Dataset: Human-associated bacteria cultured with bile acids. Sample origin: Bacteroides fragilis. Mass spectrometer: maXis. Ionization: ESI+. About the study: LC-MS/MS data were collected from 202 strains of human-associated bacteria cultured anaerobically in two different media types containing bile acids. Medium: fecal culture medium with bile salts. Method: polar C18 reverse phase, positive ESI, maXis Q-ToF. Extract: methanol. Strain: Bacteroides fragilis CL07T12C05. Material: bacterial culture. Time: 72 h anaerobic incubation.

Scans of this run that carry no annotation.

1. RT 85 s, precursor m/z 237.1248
idx,Ion m/z,Relative intensity
1,120.0799,100
2,103.0553,27
3,121.0831,18
4,188.9224,12
5,118.0675,11
6,138.0081,10
7,170.9155,9
8,220.8651,8
9,98.0585,8
10,84.9577,8

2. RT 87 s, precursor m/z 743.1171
idx,Ion m/z,Relative intensity
1,622.0320,100
2,122.0983,15
3,623.0305,14
4,105.0693,7
5,480.1534,7
6,95.0500,7
7,574.2678,6
8,393.1118,6
9,407.0155,5
10,558.0173,5

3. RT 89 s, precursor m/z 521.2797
idx,Ion m/z,Relative intensity
1,243.1341,100
2,132.1019,58
3,197.1300,30
4,261.1528,17
5,101.0735,15
6,225.0467,15
7,447.1709,14
8,225.1308,14
9,299.1036,14
10,120.0683,14

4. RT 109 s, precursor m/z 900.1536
idx,Ion m/z,Relative intensity
1,279.1331,100
2,116.0717,44
3,136.0763,32
4,280.1398,18
5,262.1139,8
6,281.1621,6
7,117.0739,6
8,622.0154,6
9,621.5273,6
10,281.1257,5

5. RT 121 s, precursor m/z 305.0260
idx,Ion m/z,Relative intensity
1,184.0069,100
2,215.9798,63
3,245.1265,42
4,173.9859,22
5,197.9666,21
6,165.9965,20
7,155.9742,20
8,217.1331,20
9,86.0959,19
10,246.1312,13

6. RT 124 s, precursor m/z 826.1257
idx,Ion m/z,Relative intensity
1,622.0286,100
2,188.0719,30
3,205.1010,10
4,623.0243,8
5,540.0104,5
6,189.0839,4
7,280.1187,4
8,261.0310,4
9,558.0031,4
10,624.0493,4

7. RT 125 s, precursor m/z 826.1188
idx,Ion m/z,Relative intensity
1,622.0296,100
2,188.0706,46
3,623.0328,13
4,205.0987,12
5,146.0594,8
6,189.0710,6
7,206.1012,3
8,280.1190,2
9,624.0369,2
10,776.3887,2

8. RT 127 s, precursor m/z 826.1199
idx,Ion m/z,Relative intensity
1,622.0283,100
2,188.0707,38
3,623.0336,15
4,189.0742,11
5,205.0987,9
6,624.0363,3
7,146.0602,2
8,540.0065,2

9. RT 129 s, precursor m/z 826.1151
idx,Ion m/z,Relative intensity
1,622.0289,100
2,188.0718,35
3,205.0978,14
4,623.0320,13
5,189.0733,10
6,624.0224,4
7,540.0070,3
8,146.0607,3

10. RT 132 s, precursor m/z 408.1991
idx,Ion m/z,Relative intensity
1,188.0701,100
2,129.1044,28
3,145.0586,25
4,245.1132,22
5,235.1094,17
6,173.0540,17
7,226.1138,16
8,189.0692,15
9,261.0603,13
10,146.0596,13

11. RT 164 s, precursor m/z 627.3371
idx,Ion m/z,Relative intensity
1,624.0342,100
2,185.1653,82
3,217.1342,57
4,213.1595,55
5,270.1179,55
6,136.0767,55
7,86.0976,29
8,186.1669,26
9,319.0800,26
10,110.0724,26

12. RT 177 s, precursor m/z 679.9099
idx,Ion m/z,Relative intensity
1,213.1242,100
2,116.0722,24
3,538.5216,22
4,110.0719,19
5,539.5225,15
6,211.1415,15
7,215.1422,14
8,445.2403,12
9,298.2123,10
10,183.0914,10

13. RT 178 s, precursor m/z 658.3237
idx,Ion m/z,Relative intensity
1,116.0691,100
2,227.1011,80
3,226.1559,34
4,326.1616,26
5,340.1304,19
6,217.1365,17
7,585.3300,13
8,441.2267,12
9,470.2840,12
10,389.2133,12

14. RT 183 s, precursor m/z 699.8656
idx,Ion m/z,Relative intensity
1,579.8430,100
2,484.5482,98
3,213.1235,97
4,538.2427,95
5,473.4200,91
6,559.3370,91
7,552.5814,89
8,489.7405,86
9,608.2106,86
10,344.1294,84

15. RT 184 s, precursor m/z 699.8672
idx,Ion m/z,Relative intensity
1,699.8657,100
2,86.0997,11
3,227.1052,7
4,550.2838,7
5,492.4911,7
6,548.3066,7
7,691.4946,7
8,334.2743,6
9,594.1503,6
10,650.8304,6

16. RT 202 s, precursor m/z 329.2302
idx,Ion m/z,Relative intensity
1,329.2300,100
2,239.1247,12
3,143.0977,10
4,153.1400,10
5,84.9365,8
6,109.0625,8
7,184.0226,8
8,203.8759,8
9,227.1516,8
10,136.9873,8

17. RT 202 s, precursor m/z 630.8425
idx,Ion m/z,Relative intensity
1,229.1580,100
2,110.0721,22
3,187.1084,21
4,412.1919,19
5,292.1238,17
6,142.0885,16
7,217.1234,15
8,241.0289,15
9,395.2015,14
10,422.1292,14

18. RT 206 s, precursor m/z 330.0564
idx,Ion m/z,Relative intensity
1,208.0121,100
2,193.9729,98
3,255.9213,98
4,110.0684,85
5,229.0802,85
6,190.0769,82
7,109.0663,81
8,234.9454,79
9,200.9559,77
10,216.0141,74

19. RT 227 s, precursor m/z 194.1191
idx,Ion m/z,Relative intensity
1,135.0431,100
2,107.0490,43
3,108.0535,21
4,129.9510,13
5,79.0579,12
6,90.9043,12
7,152.9016,11
8,124.9770,10
9,132.9560,10
10,178.0889,10

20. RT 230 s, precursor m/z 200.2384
idx,Ion m/z,Relative intensity
1,200.2356,100
2,116.1477,36
3,146.9609,16
4,116.9293,12
5,153.0668,11
6,130.0277,10
7,128.9496,9
8,81.0699,9
9,114.9855,9
10,118.9218,9

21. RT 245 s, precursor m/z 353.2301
idx,Ion m/z,Relative intensity
1,353.2318,100
2,157.1035,20
3,163.0121,14
4,133.0995,13
5,188.1078,13
6,301.7405,12
7,229.0783,10
8,225.0033,10
9,82.0676,10
10,236.0553,10

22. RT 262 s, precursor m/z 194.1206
idx,Ion m/z,Relative intensity
1,135.0444,100
2,107.0496,54
3,90.9053,15
4,136.0480,14
5,131.9760,13
6,163.0666,11
7,186.9310,11
8,91.0573,10
9,140.9670,10
10,136.9302,8

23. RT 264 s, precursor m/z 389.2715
idx,Ion m/z,Relative intensity
1,353.2442,100
2,149.0260,34
3,157.1027,30
4,265.1645,28
5,199.1493,28
6,95.0849,24
7,135.1125,23
8,354.2587,23
9,119.0884,23
10,335.2455,22

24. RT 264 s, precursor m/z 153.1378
idx,Ion m/z,Relative intensity
1,153.1383,100
2,136.9297,16
3,127.0870,15
4,136.9923,14
5,91.0176,13
6,82.0535,12
7,125.1103,11
8,94.0523,10
9,112.0966,10
10,118.9174,8

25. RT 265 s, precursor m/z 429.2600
idx,Ion m/z,Relative intensity
1,429.2649,100
2,353.2467,15
3,261.0920,11
4,268.0113,10
5,222.1141,9
6,338.2263,9
7,256.1743,8
8,283.0325,8
9,351.0449,8
10,134.9241,8

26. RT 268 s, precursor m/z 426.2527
idx,Ion m/z,Relative intensity
1,353.2491,100
2,335.2369,61
3,354.2521,36
4,371.2582,33
5,336.2397,16
6,389.2677,13
7,245.1536,13
8,317.2257,12
9,253.1560,12
10,408.7454,10

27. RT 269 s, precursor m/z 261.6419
idx,Ion m/z,Relative intensity
1,232.1211,100
2,223.1151,44
3,205.1107,32
4,214.1092,31
5,241.1325,30
6,164.0808,28
7,176.0761,17
8,250.1302,14
9,108.0415,12
10,155.0598,11

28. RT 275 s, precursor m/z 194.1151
idx,Ion m/z,Relative intensity
1,135.0446,100
2,107.0494,60
3,194.1183,26
4,118.9214,22
5,170.9138,20
6,136.9303,18
7,137.9169,16
8,105.9585,16
9,164.0181,12
10,167.0253,12

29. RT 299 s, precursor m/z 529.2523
idx,Ion m/z,Relative intensity
1,431.2794,100
2,432.2741,18
3,465.2526,11
4,467.2549,9
5,469.2509,9
6,456.2498,9
7,355.2545,8
8,410.2266,8
9,433.3000,7
10,436.4823,7

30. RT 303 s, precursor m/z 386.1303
idx,Ion m/z,Relative intensity
1,229.1087,100
2,230.1148,76
3,231.1205,29
4,386.1313,27
5,140.0677,16
6,245.1078,15
7,346.2205,14
8,180.9532,12
9,239.9710,12
10,304.1185,11
